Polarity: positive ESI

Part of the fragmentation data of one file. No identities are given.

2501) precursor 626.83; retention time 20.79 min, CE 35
strong (>30%): 618.18 617.26 609.38 562.76 559.04 553.88 499.01 498.25
medium (5-30%): 610.43 608.27 606.91 589.11 585.54 583.06 582.05 570.84 568.36 567.38 566.18 560.33 555.16 552.93 551.81 550.01 547.09 545.09 542.00 532.88 516.92 496.04 494.76 482.99 476.95 476.26 430.99 427.49

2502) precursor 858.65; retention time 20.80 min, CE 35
strong (>30%): 840.59 784.67 783.74 766.87 730.90 729.96 726.56 709.45 708.47
medium (5-30%): 841.53 798.74 795.82 794.42 786.52 780.40 765.70 747.89 743.96 738.73 738.04 713.44 710.12 693.08 692.17 690.52 685.21 673.73 672.34 661.86 655.60 638.25 637.55 584.35 566.42 471.19 452.07

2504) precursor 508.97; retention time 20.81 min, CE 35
strong (>30%): 434.82
medium (5-30%): 380.85 345.03
weak (<5%): 500.14 307.09

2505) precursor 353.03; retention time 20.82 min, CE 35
strong (>30%): 297.02 289.01 244.94 242.84 226.81 224.72
medium (5-30%): 352.98 345.02 343.84 342.91 339.13 335.04 324.91 314.65 313.74 309.88 307.10 297.93 296.13 293.47 289.71 284.99 279.00 263.01 244.00 235.09 232.71 230.94 229.92 228.95 225.86 218.90 216.08 201.94 200.07 171.99

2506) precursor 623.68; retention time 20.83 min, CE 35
strong (>30%): 606.50 605.45
medium (5-30%): 495.09 434.92 431.12 403.30 350.17 344.29 343.46 332.18 326.17 307.10 263.10 235.19
weak (<5%): 563.42 558.51 553.43 460.43 449.26 421.25 420.37 361.29 321.26 274.20 257.23 187.07 175.06

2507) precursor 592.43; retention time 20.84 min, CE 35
strong (>30%): 584.12 583.23 574.41 408.32
medium (5-30%): 575.40 550.75 536.80 528.48 526.28 521.35 520.07 518.99 464.91 464.05 446.26 443.01 441.99 428.23 418.15 411.24 410.06 407.67 393.15 391.94 390.23 373.35 372.24 365.31 355.33 341.28 321.26 315.16 303.17 272.20 271.16 234.08

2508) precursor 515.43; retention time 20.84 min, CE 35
strong (>30%): 498.41 257.10 175.05
medium (5-30%): 497.37 455.19 441.00 402.37 386.91 385.31 382.35 368.30 367.31 364.88 341.03 306.20 274.16 271.30 242.02 225.08 214.11
weak (<5%): 505.41 499.57 473.34 470.99 470.09 453.16 452.12 451.12 399.08 370.29 324.24 323.27 278.28 207.95 158.08 157.03

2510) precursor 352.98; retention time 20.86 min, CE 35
strong (>30%): 334.76 296.88 288.96 244.85 242.76 224.86
medium (5-30%): 352.69 343.93 342.92 332.88 326.52 324.78 314.79 295.98 285.06 279.02 270.99 262.93 260.50 244.03 234.99 232.97 230.95 229.98 229.03 226.93 225.89 218.97 215.84 207.84 201.83 171.92
weak (<5%): 336.22 282.07 248.06 183.92

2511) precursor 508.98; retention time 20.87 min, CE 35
strong (>30%): 434.88
medium (5-30%): 381.05
weak (<5%): 500.51 345.08

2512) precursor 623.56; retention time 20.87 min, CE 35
strong (>30%): 606.44 605.46
medium (5-30%): 495.08 435.04 431.23 403.22 361.37 350.27 344.31 332.19 326.25 274.24 263.07 235.07
weak (<5%): 563.32 561.54 558.52 553.43 490.43 460.41 449.28 421.24 420.26 343.25 321.23 307.03 257.21 187.04 175.16

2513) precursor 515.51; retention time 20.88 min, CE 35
strong (>30%): 498.39 257.14
medium (5-30%): 499.45 497.38 441.01 387.07 385.17 368.24 364.93 341.17 274.14 271.22 242.01 225.13 174.99
weak (<5%): 473.39 470.07 455.76 454.92 451.99 446.26 445.31 444.28 402.32 399.15 382.42 367.24 325.20 324.23 307.11 306.10 278.20 214.14 208.15 158.15

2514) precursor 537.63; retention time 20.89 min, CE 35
strong (>30%): 520.06 519.46 408.95 351.85
medium (5-30%): 528.03 491.98 477.31 475.06 474.34 473.24 463.93 462.96 426.57 410.02 386.98 381.19 369.62 352.84 299.78 298.73 282.09 281.08
weak (<5%): 537.92 528.93 492.79 478.34 427.70 425.75 416.09 405.38 387.88 370.81 342.40 324.99 306.96 242.97
